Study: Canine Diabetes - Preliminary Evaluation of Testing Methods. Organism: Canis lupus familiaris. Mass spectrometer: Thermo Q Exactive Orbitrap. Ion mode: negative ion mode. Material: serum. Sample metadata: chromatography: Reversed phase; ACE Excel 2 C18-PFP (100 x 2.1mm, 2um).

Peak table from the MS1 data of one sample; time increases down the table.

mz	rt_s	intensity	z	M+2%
297.243	834	6.4e4	-	-
166.040	834	5.4e4	-	-
167.038	834	3.8e4	-	-
121.052	834	3.5e4	-	-
554.346	835	1.0e5	-	-
498.930	835	9.2e4	-	-
433.236	835	4.9e4	1	-
205.966	835	4.3e4	-	-
243.196	835	3.9e4	-	-
150.934	835	3.8e4	-	-
148.052	835	3.7e4	-	-
149.047	835	3.6e4	-	-
387.215	836	8.6e4	-	-
82.953	836	4.3e4	-	-
552.367	837	1.2e5	1	-
299.919	837	4.4e4	-	-
466.293	837	3.8e4	-	-
271.228	837	3.5e4	-	-
193.932	838	3.5e4	-	-
98.939	839	1.5e5	-	-
231.932	840	3.1e5	-	-
146.966	840	8.5e4	-	-
197.963	840	4.4e4	-	-
592.361	840	1.0e5	1	-
291.160	840	5.9e4	-	-
554.346	845	4.0e5	1	7
99.925	845	2.4e5	-	-
626.276	845	3.8e4	1	-
247.170	847	8.0e4	-	-
82.953	847	4.1e4	-	-
120.996	849	8.8e4	-	-
361.205	849	1.3e5	-	-
818.481	849	3.4e4	-	-
107.036	851	2.5e5	-	-
145.052	851	1.6e5	-	-
122.036	851	9.4e4	-	-
136.051	851	8.6e4	-	-
163.062	851	7.2e4	-	-
271.228	851	6.6e4	-	-
133.052	851	6.0e4	-	-
148.052	851	5.8e4	-	-
132.057	851	5.6e4	-	-
121.052	851	4.9e4	-	-
107.025	851	4.9e4	-	-
157.052	851	4.8e4	-	-
118.041	851	4.6e4	-	-
108.020	851	4.2e4	-	-
150.067	851	3.8e4	-	-
149.047	851	3.6e4	-	-
125.900	851	3.6e4	-	-
291.160	851	3.3e4	-	-
116.962	852	1.4e5	-	-
257.858	852	4.3e4	-	-
148.919	853	3.7e5	-	-
896.563	853	3.5e4	-	-
212.911	854	1.2e5	1	-
299.259	855	2.4e5	-	-
82.953	855	5.3e4	-	-
819.490	855	3.5e4	1	-
293.179	856	1.7e5	1	-
295.228	856	4.8e4	-	-
480.310	857	1.4e5	1	-
748.569	857	1.0e5	-	-
316.779	857	3.3e4	-	-
176.884	858	4.7e4	-	-
871.552	858	4.1e4	-	-
325.184	859	3.5e5	1	-
98.939	859	1.7e5	-	-
817.478	859	7.1e4	-	-
290.854	859	4.6e4	-	-
210.821	859	3.5e4	-	-
299.259	860	3.5e5	1	-
747.565	860	2.7e5	-	-
773.583	860	5.1e4	-	-
128.881	860	4.4e4	-	-
738.509	860	3.5e4	1	-
813.538	861	5.2e4	1	-
749.568	862	3.4e4	-	-
112.999	863	9.4e4	-	-
117.060	863	5.6e4	-	-
99.925	864	2.6e5	-	-
254.852	864	3.6e4	-	-
894.549	865	3.4e4	-	-
640.292	867	1.5e5	1	-
558.333	867	6.0e4	-	-
636.349	868	7.3e4	1	-
580.235	869	1.0e5	1	-
548.297	869	5.3e4	-	-
82.953	869	4.5e4	-	-
295.228	869	3.9e4	-	-
171.831	873	4.7e4	-	-
99.925	874	2.9e5	-	-
82.953	874	4.2e4	-	-
337.205	876	4.5e4	-	-
203.939	878	5.2e4	-	-
130.936	878	3.5e4	-	-
636.349	878	4.7e5	1	8
558.333	878	3.7e5	1	36
708.280	878	1.0e5	1	-
508.336	878	1.0e5	1	-
716.293	878	7.3e4	1	46
638.298	878	5.5e4	1	-
704.336	878	5.4e4	1	-
668.288	878	4.5e4	-	-
626.322	878	4.3e4	-	-
740.218	878	4.1e4	-	-
117.060	881	8.5e4	-	-
116.799	881	3.4e4	-	-
171.067	882	5.0e4	-	-
297.243	883	3.6e4	-	-
299.259	883	9.9e4	-	-
112.999	883	9.5e4	-	-
594.377	884	8.3e4	1	-
99.925	885	2.6e5	-	-
116.895	886	1.3e5	-	-
695.457	886	4.5e4	1	-
339.200	887	1.0e5	1	-
538.127	887	5.6e4	-	-
186.078	887	3.8e4	-	-
240.060	888	1.1e5	-	-
157.052	888	7.1e4	-	-
223.028	888	6.2e4	-	-
165.041	889	1.2e5	-	-
241.056	889	6.4e4	-	-
507.122	889	4.9e4	-	-
694.454	890	1.1e5	-	-
345.186	890	6.3e4	-	-
857.607	890	6.1e4	-	-
99.925	892	3.0e5	-	-
636.390	893	5.6e4	-	-
90.009	896	5.8e4	-	-
116.796	897	5.4e4	-	-
249.149	897	6.8e4	-	-
297.243	897	5.1e4	-	-
878.591	898	4.5e4	-	-
195.811	899	5.2e4	-	-
82.953	900	4.3e4	-	-
316.779	900	4.0e4	-	-
138.067	900	3.5e4	-	-
153.868	901	1.4e5	-	-
197.808	901	5.7e4	-	-
171.067	901	5.6e4	-	-
159.067	901	4.2e4	-	-
134.072	901	3.4e4	-	-
175.062	903	3.8e4	-	-
147.067	903	3.6e4	-	-
99.925	904	2.9e5	-	-
271.228	905	1.5e5	-	-
875.565	905	9.6e4	-	-
297.243	905	5.8e4	-	-
876.496	906	4.0e4	1	-
155.866	906	9.0e4	-	-
269.212	908	6.3e4	-	-
874.563	909	1.5e5	-	-
694.431	910	3.6e4	-	-
792.531	910	6.2e4	-	-
91.030	910	6.1e4	-	-
827.564	911	3.5e5	-	-
830.590	912	4.2e5	1	-
852.575	912	3.7e5	-	-
900.504	912	7.8e4	-	-
117.061	912	7.4e4	-	-
902.518	912	5.6e4	-	-
186.078	912	4.9e4	-	-
138.067	912	4.8e4	-	-
198.078	912	3.6e4	-	-
116.799	912	3.6e4	-	-
175.062	912	3.5e4	-	-
264.160	912	3.4e4	-	-
99.925	913	2.9e5	-	-
112.999	913	8.6e4	-	-
119.025	913	3.4e4	-	-
116.963	914	1.4e5	-	-
582.377	914	4.6e4	-	-
120.020	914	3.3e4	-	-
875.492	914	9.3e4	-	-
924.506	914	4.8e4	-	-
894.548	914	4.7e4	-	-
901.507	914	3.8e4	-	-
793.536	914	3.5e4	-	-
853.580	915	1.9e5	-	-
870.547	915	8.7e4	-	-
117.060	917	7.8e4	-	-
91.030	917	7.0e4	-	-
90.009	917	6.2e4	-	-
117.062	918	4.5e4	-	-
116.798	918	3.9e4	-	-
591.390	918	3.8e4	-	-
301.217	919	4.5e5	1	-
116.962	919	1.4e5	-	-
898.491	919	1.0e5	-	-
99.925	920	2.9e5	-	-
666.399	920	4.2e4	1	-
147.067	922	4.1e4	-	-
119.924	922	3.6e4	-	-
925.509	922	3.5e4	-	-
118.933	922	3.7e5	-	-
90.009	922	6.7e4	-	-
509.124	923	8.6e4	1	-
435.348	924	7.8e4	1	-
